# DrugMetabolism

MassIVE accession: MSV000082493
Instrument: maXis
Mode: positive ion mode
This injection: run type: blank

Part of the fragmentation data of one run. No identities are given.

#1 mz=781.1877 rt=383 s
781.1850	100
372.1011	8
430.0939	6
373.0959	5
447.1224	5
356.0626	5
298.0796	4
124.0869	4
360.0304	4
446.1194	4
496.2694	4
223.0668	4
355.0664	4
652.3715	4

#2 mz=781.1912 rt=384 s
781.1899	100
371.1068	12
372.1025	10
223.0593	9
373.1010	8
357.0600	7
355.0649	7
447.1172	5
356.0825	5
445.1164	5
225.0525	5
374.0996	4
300.0609	4
430.0870	4

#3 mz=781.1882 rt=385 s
781.1907	100
299.0618	10
223.0625	8
357.0662	8
373.0967	8
328.8221	5
372.1100	4
430.1027	4
431.0961	4
80.9466	4
721.7704	4
739.0612	4
355.0717	4
446.1343	4

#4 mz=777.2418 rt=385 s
371.0997	100
445.1223	35
299.0598	31
355.0688	31
372.0931	25
281.0514	22
223.0664	21
371.1696	21
449.2128	21
184.8910	19
231.0636	19
359.0279	18
389.1124	18
285.0075	17

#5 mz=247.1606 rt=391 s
124.0861	100
148.0890	10
206.1445	5
190.0146	4
125.0755	4
133.9591	4
166.1161	4
181.9757	4
125.0901	4
124.0502	4

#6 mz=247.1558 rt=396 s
124.0866	100
125.0897	15
80.9437	9
190.9732	6
107.9637	6
187.0707	5
148.0818	5
243.1107	4
166.1170	4
191.0257	4
238.8707	3
187.9927	3

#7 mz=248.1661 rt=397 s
124.0856	100
125.0871	18
189.1199	13
80.9478	10
165.1100	10
206.1394	9
149.1303	4

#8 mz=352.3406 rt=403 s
329.3224	100
352.3399	74
93.0349	33
330.3310	14
119.0873	14
80.9465	13
139.1478	13
268.7767	12
272.2557	12
298.0475	12
148.9768	11
312.1254	11
171.1613	10
115.0951	10

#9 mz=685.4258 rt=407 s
685.4351	100
351.8200	9
683.4553	9
521.2523	8
80.9482	8
292.0020	8
558.6702	7
189.1479	7
233.9185	7
484.2909	7
672.9153	6
574.5929	6
347.1103	6
389.9726	6

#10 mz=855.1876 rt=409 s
371.1113	100
430.0817	63
446.1176	61
816.7419	58
512.6198	57
519.1531	57
355.0742	53
221.0819	49
469.8390	48
282.0507	47
242.8496	46
272.9763	45
400.7075	43
744.9416	43

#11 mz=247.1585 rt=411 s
124.0864	100
125.0930	20
189.1102	19
80.9461	18
165.1145	9
132.9852	9
90.9804	8
206.1391	8
107.9609	8
148.0868	7
184.0060	7
163.9622	6
206.8435	4
126.0957	4

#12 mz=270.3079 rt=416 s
99.0400	100
254.2398	81
85.0950	76
134.9997	74
186.2212	67
254.0094	50
184.8850	43

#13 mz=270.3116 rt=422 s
159.9695	100
161.2041	83
118.0864	81
254.2438	71
252.1142	69
184.8896	67
143.9576	65
254.0891	62
189.9962	54
186.2207	52

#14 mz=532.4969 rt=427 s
80.9462	100
226.9504	77
532.4990	59
198.8691	47
196.8693	41
195.9747	37
173.0552	36
175.0319	36
206.8988	36
507.8016	36
281.8579	35
295.1122	35
393.7496	35
357.0175	34

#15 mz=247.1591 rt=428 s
124.0865	100
80.9470	18
125.0882	7
206.1356	5
165.1131	5
202.2170	4
221.9279	4
80.9261	4
240.8760	4
148.0862	4
185.8829	3

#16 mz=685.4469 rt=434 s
252.8828	100
683.4246	81
646.0093	78
395.9074	65
303.0189	63
330.8489	63
343.0593	63
519.4251	60
282.9774	57
306.8233	54
520.2643	51
249.8699	49
328.9489	49
330.9329	49

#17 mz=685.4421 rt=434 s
685.4398	100
683.4413	26
574.9383	15
216.9215	14
521.7755	14
682.5624	14
198.8629	12
383.9030	12
406.9131	11
206.8877	11
282.1389	11
415.7773	11
448.7755	11
482.2758	11

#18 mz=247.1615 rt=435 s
124.0858	100
125.0883	24
165.1104	12
235.9057	6
148.0807	4
107.9639	3

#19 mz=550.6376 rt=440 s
298.3419	100
231.9616	46
296.8771	37
131.9777	36
243.8479	36
177.0368	33
431.7538	30
513.4114	29
417.9161	28
162.9938	27
309.9298	27
243.9433	26
397.8888	25
493.9958	25

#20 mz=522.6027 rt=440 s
522.5988	100
353.8505	16
271.3218	12
187.9985	12
286.8757	11
341.9377	11
107.9652	10
189.1663	10
234.1052	10
245.1606	10
418.7775	10
433.7643	10
174.9858	10
366.8413	10

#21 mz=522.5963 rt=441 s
522.5952	100
107.9668	13
270.3104	10
385.2045	10
478.9802	9
132.9883	9
230.9200	9
311.9310	9
459.1469	8
519.5201	8
298.3501	8
262.9157	8
85.0628	7
232.9022	7

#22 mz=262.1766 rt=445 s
262.1797	100
163.1025	11
133.0651	10
118.9719	8
238.0271	8
164.1069	7
133.9731	6
212.8923	6
258.1108	6
135.0023	5

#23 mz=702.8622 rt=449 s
226.9472	100
430.9102	45
158.9617	32
362.9304	31
566.8853	14
563.8503	12
133.0819	11
294.8624	11
376.1422	11
566.8276	10
167.0539	9
265.9597	8
263.9110	8
498.8993	8

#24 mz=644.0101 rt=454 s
644.0126	100
547.1523	13
484.1696	10
264.8394	9
641.5602	8
194.8349	8
420.7458	8
535.2565	8
241.8500	7
202.9784	7
472.1526	6
478.8905	5
534.1459	5
484.8273	5
